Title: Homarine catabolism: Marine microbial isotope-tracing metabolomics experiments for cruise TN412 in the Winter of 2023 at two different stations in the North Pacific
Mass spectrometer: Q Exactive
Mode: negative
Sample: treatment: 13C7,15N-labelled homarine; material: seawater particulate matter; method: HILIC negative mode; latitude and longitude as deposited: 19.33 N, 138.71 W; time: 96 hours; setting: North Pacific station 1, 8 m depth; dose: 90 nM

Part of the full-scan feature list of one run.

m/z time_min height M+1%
109.003 24.16 2.2e5 -
122.024 24.16 2.1e5 -
139.014 24.16 2.0e5 -
174.067 24.16 1.8e5 -
195.052 24.16 1.5e5 -
149.054 24.16 1.5e5 -
203.057 24.18 2.4e5 -
154.025 24.18 2.1e5 -
156.041 24.18 2.0e5 -
200.057 24.18 1.8e5 -
201.078 24.18 1.8e5 -
218.068 24.18 1.3e5 -
206.057 24.18 1.1e5 -
202.073 24.19 2.4e5 -
80.013 24.19 1.4e5 -
243.919 24.19 1.4e5 -
237.932 24.21 2.4e5 -
356.886 24.21 2.1e5 -
213.073 24.21 2.1e5 -
515.832 24.21 2.0e5 -
80.916 24.21 1.5e5 -
120.971 24.22 2.5e5 -
124.014 24.24 2.3e5 -
115.014 24.25 2.4e5 -
226.878 24.25 1.8e5 -
349.390 24.27 2.2e5 -
101.023 24.27 2.2e5 -
473.860 24.30 2.5e5 -
336.890 24.30 2.2e5 -
668.786 24.38 2.3e5 -
199.955 24.38 2.1e5 -
335.398 24.42 2.5e5 -
485.854 24.42 2.3e5 -
116.024 24.42 2.2e5 -
84.027 24.42 2.1e5 -
124.971 24.45 2.3e5 -
245.958 24.52 2.4e5 -
699.773 24.57 2.2e5 -
139.993 24.57 2.1e5 -
668.789 24.58 1.8e5 -
112.039 24.60 2.4e5 -
485.854 24.60 2.1e5 -
128.980 24.63 2.0e5 -
515.832 24.64 2.4e5 -
101.035 24.64 2.0e5 -
154.062 24.64 1.7e5 -
165.041 24.64 1.6e5 -
185.971 24.67 2.0e5 -
485.854 24.69 1.9e5 -
87.044 24.72 2.4e5 -
303.903 24.74 1.7e5 -
462.850 24.75 1.8e5 -
246.930 24.77 2.5e5 -
336.889 24.77 1.9e5 -
222.915 24.77 1.5e5 -
283.907 24.77 1.2e5 -
61.027 24.77 1.0e5 -
312.903 24.77 9.7e4 -
107.037 24.77 7.6e4 -
146.986 24.80 6.2e4 -
266.930 24.82 1.0e5 -
61.037 24.82 5.4e4 -
200.957 24.83 9.2e4 -
61.017 24.86 7.8e4 -
96.044 24.86 4.9e4 -
138.038 24.86 4.9e4 -
215.069 24.88 5.1e4 -
115.014 24.90 1.3e5 -
176.057 24.90 5.9e4 -
97.003 24.91 1.6e5 -
117.020 24.91 8.6e4 -
195.088 24.91 4.6e4 -
84.027 24.93 1.5e5 -
161.083 24.93 3.9e4 -
